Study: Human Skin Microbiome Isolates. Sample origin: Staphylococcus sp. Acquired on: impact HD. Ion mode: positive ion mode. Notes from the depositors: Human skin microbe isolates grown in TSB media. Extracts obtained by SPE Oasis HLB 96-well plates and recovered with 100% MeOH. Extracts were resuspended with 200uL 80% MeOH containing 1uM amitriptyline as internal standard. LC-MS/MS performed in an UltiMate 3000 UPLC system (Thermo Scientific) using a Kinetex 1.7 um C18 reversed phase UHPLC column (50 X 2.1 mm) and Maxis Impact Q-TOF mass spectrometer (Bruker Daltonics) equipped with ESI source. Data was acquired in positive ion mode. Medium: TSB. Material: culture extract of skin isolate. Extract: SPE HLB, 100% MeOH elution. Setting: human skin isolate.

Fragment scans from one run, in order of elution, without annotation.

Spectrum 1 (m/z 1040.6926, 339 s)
large (above 25% of base peak) at m/z 227.1605; 356.2352; 441.2657; 469.3229; 470.3261; 582.4103; 681.4808; 685.4514; 686.4529.
small (below 25%) at m/z 86.0694; 199.1632; 245.1722; 326.2351; 328.1768; 357.2390; 442.2675; 459.2751; 554.3538; 572.3663; 583.4144; 682.4847; 687.4568.

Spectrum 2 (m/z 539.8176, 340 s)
large (above 25% of base peak) at m/z 381.7287; 417.7259; 483.2729; 483.7773; 497.2769; 498.2820; 539.8175.
small (below 25%) at m/z 70.0386; 256.2498; 263.1244; 340.3129; 362.1936; 362.6955; 373.2274; 382.2286; 418.2230; 418.7202; 426.7326; 441.2081; 474.2680; 484.2785; 499.2816.

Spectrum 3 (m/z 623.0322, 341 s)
large (above 25% of base peak) at m/z 477.9853; 540.0037; 558.0151; 623.0316.
small (below 25%) at m/z 125.9689; 269.9249; 287.9356; 289.9318; 290.9162; 291.9267; 329.9487; 331.9441; 351.9509; 353.9448; 373.9559; 393.9643; 413.9715; 415.9665; 455.9834; 457.9789; 475.9897; 541.0056.

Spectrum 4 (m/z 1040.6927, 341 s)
large (above 25% of base peak) at m/z 356.2356; 441.2655; 469.3234; 582.4089; 681.4792; 685.4511; 686.4532.
small (below 25%) at m/z 86.0695; 199.1618; 227.1600; 326.2339; 328.1763; 328.2408; 357.2400; 360.2039; 442.2717; 459.2729; 470.3265; 554.3556; 572.3638; 583.4141; 682.4832.

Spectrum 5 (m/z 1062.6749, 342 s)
large (above 25% of base peak) at m/z 1062.6744.
small (below 25%) at m/z 231.0607; 417.1384; 519.2648; 532.3226; 707.4377; 708.4397; 818.4838; 819.4868; 949.5825; 1058.6321; 1060.6552.

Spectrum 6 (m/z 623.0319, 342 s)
large (above 25% of base peak) at m/z 477.9852; 540.0038; 558.0144; 623.0315.
small (below 25%) at m/z 269.9252; 287.9367; 289.9326; 290.9169; 291.9275; 309.9397; 329.9474; 331.9451; 351.9512; 353.9457; 393.9637; 413.9705; 415.9669; 455.9834; 457.9777; 475.9893; 478.9827; 541.0057.

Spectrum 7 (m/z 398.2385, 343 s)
large (above 25% of base peak) at m/z 398.2379.
small (below 25%) at m/z 148.9897; 283.2519.

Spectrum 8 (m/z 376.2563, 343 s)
large (above 25% of base peak) at m/z 119.0615; 145.0795; 159.0974.
small (below 25%) at m/z 86.0336; 95.0595; 103.0313; 104.0257; 110.0463; 117.0452; 120.0606; 130.9780; 131.0638; 146.0842; 157.0833; 160.1003; 166.0676; 185.1150; 249.1507.

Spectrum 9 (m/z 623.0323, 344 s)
large (above 25% of base peak) at m/z 393.9635; 477.9863; 540.0044; 558.0157; 623.0317.
small (below 25%) at m/z 269.9249; 287.9361; 289.9319; 290.9157; 291.9273; 331.9445; 351.9517; 353.9480; 373.9570; 391.9679; 413.9708; 415.9664; 455.9825; 457.9792; 475.9889; 478.9844; 541.0043.

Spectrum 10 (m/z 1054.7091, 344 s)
large (above 25% of base peak) at m/z 370.2518; 441.2653; 483.3389; 484.3422; 596.4256; 597.4302; 685.4507; 686.4532; 695.4967.
small (below 25%) at m/z 199.1631; 227.1602; 229.1032; 245.1718; 326.2347; 328.1782; 360.2051; 371.2550; 442.2686; 459.2770; 554.3534; 572.3657; 696.4999.

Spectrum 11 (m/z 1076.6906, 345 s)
large (above 25% of base peak) at m/z 1076.6910.
small (below 25%) at m/z 441.2678; 483.3369; 685.4460; 686.4588; 707.4359; 708.4299; 832.5098; 833.5101; 963.6014; 964.6045.

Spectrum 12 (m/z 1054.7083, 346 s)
large (above 25% of base peak) at m/z 370.2517; 441.2657; 483.3391; 484.3426; 596.4261; 597.4302; 685.4504; 686.4530; 695.4962.
small (below 25%) at m/z 86.0692; 199.1642; 227.1605; 245.1723; 326.2344; 328.1765; 360.2054; 371.2550; 442.2691; 459.2772; 554.3525; 572.3640; 696.4997.
